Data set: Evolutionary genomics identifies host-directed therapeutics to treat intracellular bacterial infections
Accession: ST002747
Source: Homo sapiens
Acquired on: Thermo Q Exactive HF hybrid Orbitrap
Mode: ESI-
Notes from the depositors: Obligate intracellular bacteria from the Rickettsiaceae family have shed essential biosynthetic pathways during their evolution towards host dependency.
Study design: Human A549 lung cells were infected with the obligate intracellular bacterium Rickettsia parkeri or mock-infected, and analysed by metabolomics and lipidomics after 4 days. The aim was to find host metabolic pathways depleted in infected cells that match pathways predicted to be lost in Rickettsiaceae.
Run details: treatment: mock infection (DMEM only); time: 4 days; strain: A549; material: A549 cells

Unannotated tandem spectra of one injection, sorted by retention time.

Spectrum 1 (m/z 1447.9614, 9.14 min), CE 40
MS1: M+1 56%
**High (above 50% of base peak)** 1447.9618
**Mid (10-50%)** 152.9949	253.2176	279.2332	281.2487
**Low (below 10%)** 160.8833	222.9824	254.9434	301.7813	310.9715	389.2121	417.3785	549.3893	829.4427	855.4613	904.3456	1137.9584	1395.1860

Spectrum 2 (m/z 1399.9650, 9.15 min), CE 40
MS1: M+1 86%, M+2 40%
**High (above 50% of base peak)** 152.9949	253.2173	281.2487	671.4668	1399.9637
**Mid (10-50%)** 389.2097
**Low (below 10%)** 96.9686	407.2207	417.2415	643.4351	699.4975	727.4912	807.4604

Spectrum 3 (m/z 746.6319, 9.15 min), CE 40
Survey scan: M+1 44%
**High (above 50% of base peak)** 144.8629	301.8010

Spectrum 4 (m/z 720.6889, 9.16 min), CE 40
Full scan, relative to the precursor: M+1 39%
**High (above 50% of base peak)** 59.0126
**Mid (10-50%)** 301.8033
**Low (below 10%)** 77.0553	271.1507	518.7886

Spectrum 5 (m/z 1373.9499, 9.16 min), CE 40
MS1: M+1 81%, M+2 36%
**High (above 50% of base peak)** 152.9949	253.2172	281.2485	1373.9473
**Mid (10-50%)** 227.2013	255.2327	389.2099	417.2415	645.4505	671.4666
**Low (below 10%)** 96.9686	301.7903	363.1945	407.2227	617.4164	643.4350	673.4792	699.4962

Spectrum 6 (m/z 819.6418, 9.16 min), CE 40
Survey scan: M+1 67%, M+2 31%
**High (above 50% of base peak)** 627.5213	759.6183
**Mid (10-50%)** 271.8365	301.7725	301.8131	305.7826	373.2243

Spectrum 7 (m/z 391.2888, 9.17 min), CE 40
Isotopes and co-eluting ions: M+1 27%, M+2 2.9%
**High (above 50% of base peak)** 59.0125

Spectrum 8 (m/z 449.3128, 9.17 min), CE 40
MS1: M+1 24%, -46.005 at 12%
**High (above 50% of base peak)** 301.7860
**Mid (10-50%)** 74.8794	86.9496	175.8890

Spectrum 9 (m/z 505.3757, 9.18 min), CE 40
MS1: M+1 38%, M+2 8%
**High (above 50% of base peak)** 59.0126
**Low (below 10%)** 445.3531

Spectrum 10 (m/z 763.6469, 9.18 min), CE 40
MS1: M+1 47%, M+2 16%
**High (above 50% of base peak)** 59.0126
**Mid (10-50%)** 301.7915
**Low (below 10%)** 96.1302	117.1247	216.1227	425.8876	462.0959	594.0939	597.2678	717.5680

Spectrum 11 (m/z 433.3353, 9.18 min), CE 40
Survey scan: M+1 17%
**High (above 50% of base peak)** 59.0126
**Mid (10-50%)** 80.3269	98.2393	124.3688	301.8009	350.7081
**Low (below 10%)** 64.1624

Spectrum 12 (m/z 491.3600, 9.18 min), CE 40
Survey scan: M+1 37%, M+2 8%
**High (above 50% of base peak)** 301.7832
**Mid (10-50%)** 70.4180	87.3371	134.4739	364.2565

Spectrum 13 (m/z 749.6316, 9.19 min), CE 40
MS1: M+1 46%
**High (above 50% of base peak)** 301.7823
**Mid (10-50%)** 88.0309	262.1060	310.8519	417.4456	453.2685

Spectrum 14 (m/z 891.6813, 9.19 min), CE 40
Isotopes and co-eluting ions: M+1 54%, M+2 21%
**High (above 50% of base peak)** 699.5610
**Mid (10-50%)** 96.9210	115.0960	133.8739	301.7726	323.6974	343.0465	741.6147

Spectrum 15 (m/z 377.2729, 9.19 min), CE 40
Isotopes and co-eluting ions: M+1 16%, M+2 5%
**High (above 50% of base peak)** 301.7977
**Mid (10-50%)** 108.1441	221.0057	251.9778	274.2222

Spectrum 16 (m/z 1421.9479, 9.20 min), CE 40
**High (above 50% of base peak)** 1421.9475
**Mid (10-50%)** 152.9950	253.2177	281.2491
**Low (below 10%)** 157.9912	227.2013	254.9439	279.2334	301.8065	310.9709	389.2095	829.4397

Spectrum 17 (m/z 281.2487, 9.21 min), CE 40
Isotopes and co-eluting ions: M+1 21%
**High (above 50% of base peak)** 281.2486
**Low (below 10%)** 81.8702

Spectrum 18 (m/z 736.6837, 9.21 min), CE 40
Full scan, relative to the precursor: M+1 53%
**High (above 50% of base peak)** 59.0126	676.6608
**Mid (10-50%)** 114.0138	301.7853	420.4215
**Low (below 10%)** 160.0408	299.9045	485.1679

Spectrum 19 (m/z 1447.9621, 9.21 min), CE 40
**High (above 50% of base peak)** 281.2487	1447.9623
**Mid (10-50%)** 152.9949	253.2174	279.2331
**Low (below 10%)** 160.8817	214.9509	254.9438	301.7897	310.9699	829.4449	855.4601

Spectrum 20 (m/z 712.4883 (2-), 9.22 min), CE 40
**High (above 50% of base peak)** 281.2488
**Mid (10-50%)** 152.9950	253.2174	279.2334	417.2398
**Low (below 10%)** 282.2539	301.7819	389.2118	415.2260	1143.7316

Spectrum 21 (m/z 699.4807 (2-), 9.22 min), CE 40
**High (above 50% of base peak)** 253.2172	281.2487
**Mid (10-50%)** 152.9952	254.2209	282.2520	417.2418
**Low (below 10%)** 122.4201	130.9605	227.2005	279.2339	301.7896	389.2089	433.7536	1372.2635

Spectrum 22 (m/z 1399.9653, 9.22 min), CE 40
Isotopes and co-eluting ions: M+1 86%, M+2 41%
**High (above 50% of base peak)** 152.9949	253.2174	281.2487	671.4666	1399.9640
**Mid (10-50%)** 389.2100
**Low (below 10%)** 96.9684	227.2018	279.2331	407.2204	417.2413	643.4347	699.4988	727.4919	807.4617

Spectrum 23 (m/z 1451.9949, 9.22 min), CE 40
**High (above 50% of base peak)** 152.9949	279.2330	281.2488	1451.9939
**Mid (10-50%)** 253.2174	305.2485	415.2256	697.4828
**Low (below 10%)** 301.7921	389.2090	417.2425	433.2355	441.2402	671.4689	695.4632	699.4942	723.5001	833.4728

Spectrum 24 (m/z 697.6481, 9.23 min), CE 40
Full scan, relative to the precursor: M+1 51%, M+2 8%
**High (above 50% of base peak)** 61.9871
**Mid (10-50%)** 59.0127

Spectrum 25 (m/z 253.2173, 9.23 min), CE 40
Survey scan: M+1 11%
**High (above 50% of base peak)** 253.2171
**Low (below 10%)** 118.0057

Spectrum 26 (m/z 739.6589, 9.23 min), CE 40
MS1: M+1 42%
**High (above 50% of base peak)** 61.9871
**Mid (10-50%)** 301.8033

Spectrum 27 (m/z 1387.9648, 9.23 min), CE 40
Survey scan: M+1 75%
**High (above 50% of base peak)** 152.9950	253.2177	281.2486	1387.9657
**Mid (10-50%)** 227.2018	241.2173	267.2331	269.2493	389.2094	659.4644	671.4690
**Low (below 10%)** 96.9690	301.7944	407.2220	631.4337	645.4549	685.4866	687.5074

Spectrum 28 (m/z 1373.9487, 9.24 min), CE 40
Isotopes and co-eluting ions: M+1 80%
**High (above 50% of base peak)** 152.9950	253.2171	1373.9467
**Mid (10-50%)** 227.2016	255.2315	281.2489	301.7845	389.2086	645.4521	671.4668
**Low (below 10%)** 162.1552	417.2400	540.0974	643.4349	673.4744	727.4924	1030.6335	1267.0369

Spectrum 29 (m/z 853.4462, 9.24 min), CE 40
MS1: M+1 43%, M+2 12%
**High (above 50% of base peak)** 61.9871
**Mid (10-50%)** 301.7988
**Low (below 10%)** 72.0030	258.9461	336.0495	700.9136	840.8428

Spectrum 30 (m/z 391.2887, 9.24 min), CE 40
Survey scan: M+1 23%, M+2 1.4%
**High (above 50% of base peak)** 59.0126
